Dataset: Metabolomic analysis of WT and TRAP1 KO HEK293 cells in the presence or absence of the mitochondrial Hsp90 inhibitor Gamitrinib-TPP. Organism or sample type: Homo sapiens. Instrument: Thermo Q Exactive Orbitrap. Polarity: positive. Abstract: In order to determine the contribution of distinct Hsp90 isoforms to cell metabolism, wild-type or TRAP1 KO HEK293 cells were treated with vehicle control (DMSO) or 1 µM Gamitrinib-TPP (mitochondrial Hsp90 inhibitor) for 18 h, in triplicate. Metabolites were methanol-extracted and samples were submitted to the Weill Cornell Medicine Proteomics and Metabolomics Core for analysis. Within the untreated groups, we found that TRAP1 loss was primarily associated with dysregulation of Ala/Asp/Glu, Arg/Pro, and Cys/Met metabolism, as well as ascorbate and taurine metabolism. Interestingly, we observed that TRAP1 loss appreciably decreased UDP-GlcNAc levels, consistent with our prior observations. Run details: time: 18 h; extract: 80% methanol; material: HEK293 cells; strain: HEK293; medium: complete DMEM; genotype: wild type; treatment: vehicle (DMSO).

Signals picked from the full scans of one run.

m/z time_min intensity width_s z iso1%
329.142 7.61 1.9e5 22 1 21
271.096 7.61 1.5e5 18 1 13
364.152 7.61 1.2e5 14 - -
460.224 7.61 9.4e4 11 1 45
367.169 7.61 6.8e4 14 - -
326.192 7.61 6.8e4 12 - -
361.164 7.61 5.3e4 11 - -
476.202 7.61 5.1e4 12 - -
219.134 7.61 4.0e4 13 - -
187.058 7.61 3.8e4 15 - -
205.056 7.61 3.2e4 20 - -
432.238 7.61 3.2e4 15 - -
487.131 7.61 2.3e4 14 - -
173.165 7.61 1.8e4 27 - -
277.101 7.63 2.6e5 40 1 17
293.078 7.63 1.6e5 40 1 14
342.170 7.63 1.4e5 14 1 17
216.058 7.63 1.3e5 23 - -
345.187 7.63 1.1e5 13 1 23
416.260 7.63 1.0e5 11 1 26
389.150 7.63 9.5e4 18 1 30
438.242 7.63 9.3e4 12 1 29
348.174 7.63 8.9e4 14 1 26
234.024 7.63 5.6e4 20 - -
405.128 7.63 5.6e4 18 - -
214.091 7.63 5.4e4 21 - -
211.996 7.63 4.8e4 15 - -
175.119 7.63 4.0e4 18 - -
282.030 7.63 4.0e4 28 - -
298.061 7.63 3.8e4 16 - -
542.227 7.63 3.3e4 11 - -
454.005 7.63 3.2e4 10 - -
213.113 7.63 2.8e4 37 - -
475.987 7.63 2.7e4 21 - -
82.065 7.63 2.7e4 32 - -
407.224 7.63 2.5e4 7 - -
327.008 7.63 2.3e4 68 - -
252.102 7.63 2.3e4 16 - -
369.135 7.63 2.1e4 9 - -
87.093 7.63 2.0e4 11 - -
117.066 7.63 1.9e4 14 - -
149.071 7.63 1.9e4 92 - -
244.191 7.63 1.9e4 69 - -
183.025 7.63 1.8e4 64 - -
316.028 7.63 1.8e4 8 - -
435.107 7.63 1.8e4 11 - -
258.069 7.65 1.4e5 30 1 12
146.081 7.65 1.2e5 15 - -
236.074 7.65 7.1e4 23 - -
164.067 7.65 4.1e4 33 - -
152.082 7.65 2.7e4 68 - -
296.095 7.65 2.7e4 14 - -
151.087 7.65 2.6e4 136 - -
136.022 7.65 2.3e4 68 - -
166.048 7.65 2.0e4 46 - -
184.133 7.65 1.7e4 52 - -
261.043 7.67 5.6e4 19 - -
188.128 7.67 4.8e4 34 - -
262.060 7.67 2.0e4 10 - -
147.998 7.67 1.9e4 42 - -
168.063 7.69 1.0e5 13 - -
174.124 7.69 8.4e4 13 - -
118.123 7.69 3.5e4 27 - -
115.075 7.69 2.3e4 16 - -
229.155 7.69 1.7e4 31 - -
318.077 7.72 1.1e5 34 1 19
334.055 7.72 6.0e4 41 - -
86.099 7.72 2.9e4 8 - -
140.082 7.72 2.1e4 74 - -
251.068 7.72 2.1e4 20 - -
131.118 7.72 2.0e4 69 - -
196.058 7.74 4.8e4 11 - -
156.065 7.74 4.8e4 9 - -
172.153 7.74 2.1e4 69 - -
214.064 7.76 7.7e4 15 - -
244.932 7.76 4.1e4 41 - -
400.081 7.76 3.8e4 27 - -
210.957 7.76 2.9e4 52 - -
276.067 7.76 1.9e4 23 - -
138.055 7.78 1.3e5 23 - -
322.910 7.78 7.9e4 72 - -
174.076 7.78 2.8e4 15 - -
144.927 7.80 1.6e5 27 - -
106.972 7.80 3.0e4 91 - -
234.918 7.80 2.5e4 16 - -
220.971 7.80 2.5e4 13 - -
372.103 7.82 6.6e4 13 - -
286.996 7.82 2.6e4 12 - -
344.984 7.82 2.6e4 19 - -
160.901 7.82 2.1e4 14 - -
140.969 7.82 2.0e4 10 - -
189.970 7.82 1.9e4 16 - -
302.974 7.82 1.9e4 16 - -
204.994 7.82 1.7e4 18 - -
247.004 7.85 1.9e5 14 1 14
350.121 7.85 1.8e5 13 1 24
262.982 7.85 1.1e5 17 - -
160.108 7.85 8.7e4 17 - -
168.946 7.85 8.5e4 19 - -
329.007 7.85 6.4e4 13 - -
184.920 7.85 3.3e4 17 - -
321.914 7.85 2.4e4 58 - -
226.988 7.87 2.6e4 17 - -
98.071 7.87 1.7e4 67 - -
208.025 7.89 3.2e4 17 - -
304.008 7.89 2.8e4 16 - -
391.072 7.89 2.6e4 13 - -
309.070 7.91 4.1e4 19 - -
244.093 7.93 5.6e4 17 - -
303.065 7.93 3.3e4 17 - -
325.047 7.93 2.1e4 14 - -
175.108 7.93 2.0e4 14 - -
150.048 7.93 1.8e4 9 - -
232.154 7.93 1.7e4 9 - -
287.088 7.95 4.2e4 17 - -
222.112 7.95 3.6e4 19 - -
134.118 7.95 2.2e4 46 - -
186.113 7.98 1.1e5 17 - -
150.051 7.98 9.4e4 11 - -
265.035 7.98 5.1e4 15 - -
276.144 7.98 4.8e4 28 - -
336.034 7.98 4.8e4 19 - -
331.064 7.98 4.4e4 17 - -
194.102 7.98 3.7e4 17 - -
398.099 7.98 3.5e4 13 - -
218.092 7.98 3.0e4 17 - -
334.038 7.98 2.9e4 13 - -
266.075 7.98 2.6e4 17 - -
350.096 7.98 2.5e4 17 - -
206.095 7.98 2.4e4 17 - -
328.114 7.98 1.8e4 10 - -
146.060 8.00 1.2e5 15 - -
170.118 8.00 1.0e5 17 1 17
276.025 8.00 1.0e5 17 - -
206.040 8.00 7.5e4 13 - -
338.118 8.00 7.5e4 17 - -
144.081 8.00 6.6e4 15 - -
221.092 8.00 5.4e4 14 - -
289.053 8.00 5.3e4 18 - -
420.094 8.00 4.3e4 13 - -
170.060 8.00 4.3e4 14 - -
194.085 8.00 3.8e4 46 - -
150.068 8.00 3.1e4 11 - -
141.102 8.00 2.0e4 53 - -
118.065 8.00 1.7e4 10 - -
234.015 8.02 7.1e4 18 - -
132.081 8.02 4.8e4 18 - -
321.079 8.02 3.8e4 13 - -
174.113 8.02 3.5e4 30 - -
243.053 8.02 2.8e4 10 - -
248.026 8.02 2.3e4 15 - -
270.009 8.02 2.3e4 15 - -
376.117 8.02 1.8e4 8 - -
311.035 8.04 7.5e4 17 - -
209.996 8.04 4.7e4 17 - -
295.057 8.04 4.6e4 11 - -
359.038 8.04 4.0e4 11 - -
130.065 8.04 3.4e4 21 - -
352.011 8.04 3.3e4 19 - -
337.056 8.04 2.6e4 9 - -
414.077 8.04 2.6e4 10 - -
244.079 8.04 2.5e4 23 - -
392.095 8.04 2.5e4 10 - -
299.986 8.04 2.5e4 17 - -
273.075 8.04 2.3e4 14 - -
201.124 8.04 1.9e4 32 - -
254.031 8.06 1.8e5 17 1 19
232.049 8.06 1.5e5 15 1 12
343.061 8.06 5.9e4 13 - -
365.055 8.06 5.5e4 11 - -
148.043 8.06 5.1e4 14 - -
270.058 8.06 4.3e4 14 - -
366.044 8.06 4.0e4 13 - -
203.103 8.06 3.9e4 13 - -
279.000 8.06 3.3e4 19 - -
176.030 8.06 3.3e4 20 - -
267.059 8.06 2.5e4 5 - -
207.104 8.06 2.1e4 6 - -
158.019 8.06 1.9e4 10 - -
176.092 8.06 1.7e4 22 - -
251.981 8.08 3.1e4 15 - -
425.063 8.08 2.4e4 11 - -
204.134 8.10 1.9e5 17 1 10
249.989 8.10 2.1e4 14 - -
196.018 8.10 2.1e4 14 - -
334.964 8.12 3.7e4 14 - -
123.055 8.17 2.6e5 49 - -
236.038 8.17 2.4e5 22 - -
323.003 8.17 2.2e4 13 - -
174.996 8.17 2.0e4 21 - -
218.936 8.17 1.9e4 14 - -
240.967 8.17 1.9e4 14 - -
250.982 8.17 1.8e4 17 - -
307.025 8.19 7.5e4 15 - -
217.006 8.19 5.7e4 18 - -
150.977 8.19 5.3e4 18 - -
195.011 8.19 3.7e4 21 - -
105.074 8.19 2.2e4 59 - -
316.954 8.19 2.0e4 19 - -
276.127 8.19 2.0e4 9 - -
156.985 8.19 1.8e4 17 - -
166.072 8.21 1.2e5 17 - -
252.016 8.21 7.8e4 19 - -
238.036 8.21 3.0e4 23 - -
389.028 8.21 3.0e4 14 - -
277.015 8.23 1.2e5 22 1 16
292.992 8.23 6.4e4 18 - -
129.102 8.23 5.7e4 34 - -
86.024 8.23 2.8e4 53 - -
237.039 8.23 2.8e4 18 - -
235.004 8.23 2.7e4 18 - -
359.018 8.25 3.8e4 17 - -
168.066 8.25 2.0e4 44 - -
317.007 8.25 1.8e4 19 - -
148.097 8.30 1.5e5 25 1 8
178.134 8.30 3.2e4 31 - -
223.009 8.30 2.7e4 25 - -
228.098 8.30 2.0e4 17 - -
353.001 8.30 1.8e4 9 - -
164.930 8.30 1.7e4 31 - -
194.118 8.32 1.7e5 280 - -
189.970 8.32 6.4e4 18 - -
158.118 8.32 4.3e4 32 - -
203.139 8.32 3.1e4 14 - -
220.971 8.32 2.3e4 17 - -
225.029 8.34 4.9e4 22 - -
160.133 8.34 3.9e4 16 - -
229.962 8.34 2.7e4 17 - -
304.008 8.34 2.6e4 14 - -
266.006 8.34 2.1e4 17 - -
163.933 8.34 1.8e4 16 - -
204.994 8.34 1.7e4 22 - -
247.004 8.36 2.3e5 13 1 12
262.982 8.36 1.1e5 18 - -
148.994 8.36 1.1e5 26 - -
147.959 8.36 4.1e4 17 - -
265.956 8.36 3.4e4 12 - -
158.081 8.36 3.0e4 104 - -
344.984 8.36 2.9e4 17 - -
184.062 8.36 2.9e4 83 - -
213.931 8.36 2.8e4 18 - -
234.918 8.36 2.6e4 16 - -
286.996 8.36 2.2e4 12 - -
206.028 8.38 2.4e5 21 1 11
186.995 8.38 9.9e4 23 - -
329.007 8.38 6.6e4 14 1 18
192.945 8.38 5.1e4 18 - -
179.994 8.38 3.7e4 27 - -
209.052 8.38 3.4e4 18 - -
224.980 8.38 2.9e4 17 - -
302.974 8.38 2.1e4 21 - -
232.937 8.38 1.8e4 13 - -
331.982 8.38 1.8e4 11 - -
158.013 8.41 3.8e4 62 - -
180.978 8.41 2.9e4 32 - -
165.926 8.41 2.1e4 21 - -
286.943 8.41 2.0e4 16 - -
237.979 8.41 1.7e4 26 - -
224.128 8.43 9.2e4 18 - -
90.091 8.43 6.4e4 178 - -
111.092 8.43 2.1e4 68 - -
307.036 8.43 2.1e4 5 - -
386.065 8.43 1.9e4 8 - -
133.086 8.43 1.7e4 40 - -
304.062 8.45 8.0e4 10 - -
266.060 8.45 2.3e4 6 - -
107.967 8.47 1.9e5 25 - -
263.085 8.47 1.7e5 10 1 12
244.053 8.47 5.8e4 10 - -
202.043 8.47 5.0e4 13 - -
361.120 8.47 4.6e4 6 - -
247.028 8.47 4.4e4 9 - -
320.039 8.47 4.1e4 9 - -
118.081 8.47 3.3e4 13 - -
193.118 8.47 2.7e4 12 - -
153.066 8.47 2.1e4 38 - -
172.097 8.47 1.8e4 52 - -
187.108 8.49 1.5e5 11 - -
279.063 8.49 7.8e4 11 - -
188.054 8.49 7.1e4 32 - -
118.075 8.49 7.1e4 6 - -
217.118 8.49 5.1e4 15 - -
123.941 8.49 4.5e4 23 - -
178.024 8.49 3.8e4 13 - -
302.046 8.49 3.2e4 10 - -
317.156 8.49 2.9e4 6 - -
320.143 8.49 2.9e4 8 - -
244.079 8.49 2.5e4 15 - -
301.111 8.49 2.4e4 5 - -
282.080 8.49 1.9e4 8 - -
216.123 8.49 1.8e4 27 - -
241.103 8.51 1.8e5 14 1 14
166.107 8.51 1.1e5 18 - -
257.081 8.51 5.4e4 14 - -
245.012 8.51 5.1e4 9 - -
299.095 8.51 4.8e4 8 - -
200.027 8.51 4.3e4 10 - -
242.037 8.51 3.4e4 11 - -
416.161 8.51 3.4e4 5 - -
334.105 8.51 3.3e4 9 - -
119.092 8.51 2.8e4 16 - -
336.120 8.51 2.7e4 9 - -
314.139 8.51 2.7e4 8 - -
187.144 8.51 2.5e4 106 - -
262.091 8.51 2.5e4 10 - -
374.214 8.51 2.2e4 6 - -
375.081 8.51 2.1e4 6 - -
104.107 8.51 1.8e4 68 - -
116.065 8.53 2.3e5 17 - -
118.090 8.53 1.5e5 16 - -
198.087 8.53 6.8e4 15 - -
261.070 8.53 5.9e4 18 - -
372.198 8.53 5.3e4 8 - -
394.180 8.53 5.1e4 8 - -
297.080 8.53 4.7e4 9 - -
392.164 8.53 4.5e4 8 - -
337.122 8.53 4.0e4 10 - -
315.140 8.53 3.6e4 8 - -
322.055 8.53 2.7e4 6 - -
353.099 8.53 2.6e4 8 - -
414.146 8.53 2.2e4 5 - -
258.991 8.56 1.3e5 11 - -
312.123 8.56 5.8e4 10 - -
428.125 8.56 4.3e4 10 - -
175.119 8.56 4.0e4 23 - -
348.084 8.56 3.5e4 10 - -
277.047 8.56 3.5e4 28 - -
313.075 8.56 3.3e4 5 - -
198.061 8.56 2.9e4 19 - -
396.036 8.56 2.9e4 9 - -
274.965 8.56 2.7e4 11 - -
408.159 8.56 2.6e4 9 - -
219.019 8.56 2.5e4 21 - -
296.145 8.56 2.4e4 8 - -
220.043 8.56 2.1e4 25 - -
103.131 8.56 1.9e4 58 - -
219.098 8.58 1.5e5 16 - -
159.113 8.58 1.3e5 14 - -
116.063 8.58 1.0e5 11 - -
406.144 8.58 9.0e4 12 1 37
420.104 8.58 5.5e4 15 - -
306.081 8.58 4.8e4 10 - -
370.182 8.58 4.6e4 10 - -
374.054 8.58 3.9e4 9 - -
386.177 8.58 3.1e4 7 - -
313.125 8.58 2.9e4 7 - -
368.166 8.58 2.9e4 11 - -
245.150 8.58 2.6e4 12 - -
392.287 8.58 2.1e4 19 - -
241.079 8.60 2.0e5 12 - -
239.088 8.60 2.0e5 19 1 14
311.059 8.60 1.8e5 19 - -
255.065 8.60 1.4e5 20 - -
119.083 8.60 9.7e4 16 - -
326.102 8.60 7.4e4 14 - -
426.109 8.60 7.1e4 10 - -
139.018 8.60 5.6e4 36 - -
186.087 8.60 5.5e4 13 - -
410.015 8.60 4.9e4 7 - -
422.121 8.60 4.7e4 7 - -
207.081 8.60 4.7e4 32 - -
200.049 8.60 4.6e4 20 - -
426.122 8.60 4.2e4 14 - -
329.119 8.60 4.1e4 11 - -
332.106 8.60 3.9e4 15 - -
400.139 8.60 3.7e4 11 - -
263.061 8.60 3.6e4 10 - -
257.053 8.60 3.3e4 10 - -
577.134 8.60 2.9e4 6 - -
284.099 8.60 2.9e4 15 - -
310.125 8.60 2.8e4 11 - -
334.161 8.60 2.5e4 11 - -
442.104 8.60 2.5e4 14 - -
152.057 8.60 1.8e4 11 - -
156.102 8.62 2.1e5 16 - -
384.161 8.62 1.2e5 11 1 19
591.112 8.62 6.0e4 11 1 49
96.081 8.62 3.7e4 17 - -
288.203 8.62 3.6e4 14 - -
442.086 8.62 2.7e4 14 - -
436.100 8.62 1.8e4 7 - -
324.086 8.64 1.3e5 16 - -
154.026 8.64 9.4e4 12 - -
462.084 8.64 8.7e4 15 - -
201.061 8.64 7.3e4 14 - -
308.109 8.64 7.0e4 16 - -
176.008 8.64 6.4e4 16 - -
555.151 8.64 4.5e4 10 - -
527.165 8.64 3.1e4 9 - -
497.209 8.64 2.9e4 7 - -
349.086 8.64 2.8e4 17 - -
194.048 8.64 2.5e4 17 - -
147.076 8.64 2.2e4 10 - -
573.145 8.64 1.8e4 7 - -
138.053 8.66 2.2e5 14 - -
404.128 8.66 1.9e5 14 1 26
289.077 8.66 1.7e5 12 - -
382.146 8.66 1.6e5 12 1 27
404.140 8.66 1.5e5 11 1 18
231.134 8.66 1.5e5 11 - -
